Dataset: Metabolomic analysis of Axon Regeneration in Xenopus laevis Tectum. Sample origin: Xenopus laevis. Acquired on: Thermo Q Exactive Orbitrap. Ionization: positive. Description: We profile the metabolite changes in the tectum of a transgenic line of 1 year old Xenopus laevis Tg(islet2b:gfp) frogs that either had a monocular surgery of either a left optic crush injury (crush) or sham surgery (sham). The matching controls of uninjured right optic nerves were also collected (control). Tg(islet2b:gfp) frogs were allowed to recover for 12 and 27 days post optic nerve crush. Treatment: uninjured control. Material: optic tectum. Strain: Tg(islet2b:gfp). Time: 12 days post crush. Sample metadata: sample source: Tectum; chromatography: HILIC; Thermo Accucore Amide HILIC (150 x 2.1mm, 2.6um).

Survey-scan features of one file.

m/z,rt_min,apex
796.5388,2.51,1.3e5
312.2884,2.51,1.3e5
144.9817,2.51,1.2e5
587.2726,2.51,1.2e5
542.4241,2.51,1.2e5
71.0820,2.51,1.2e5
391.1922,2.51,1.2e5
570.4554,2.51,1.2e5
87.7153,2.51,1.2e5
430.2632,2.51,1.1e5
127.1228,2.51,1.1e5
452.3200,2.51,1.1e5
336.2423,2.51,1.1e5
159.1124,2.51,1.1e5
724.4658,2.51,1.1e5
506.3231,2.51,1.1e5
527.2727,2.51,1.1e5
586.4508,2.51,1.0e5
76.7313,2.51,1.0e5
83.0817,2.51,1.0e5
434.2652,2.51,9.5e4
168.0650,2.51,9.4e4
340.3564,2.51,9.4e4
388.2526,2.52,1.3e6
520.3310,2.52,1.1e6
576.4085,2.52,6.2e5
654.3957,2.52,3.1e5
308.2420,2.52,3.0e5
300.2886,2.52,2.7e5
130.1588,2.52,2.2e5
353.1441,2.54,8.9e5
81.0451,2.54,5.4e5
362.2464,2.54,4.5e5
159.0272,2.54,3.2e5
708.4869,2.54,3.1e5
437.2342,2.54,3.1e5
828.5135,2.54,2.4e5
657.3643,2.54,2.4e5
182.1898,2.54,2.2e5
745.4165,2.54,1.9e5
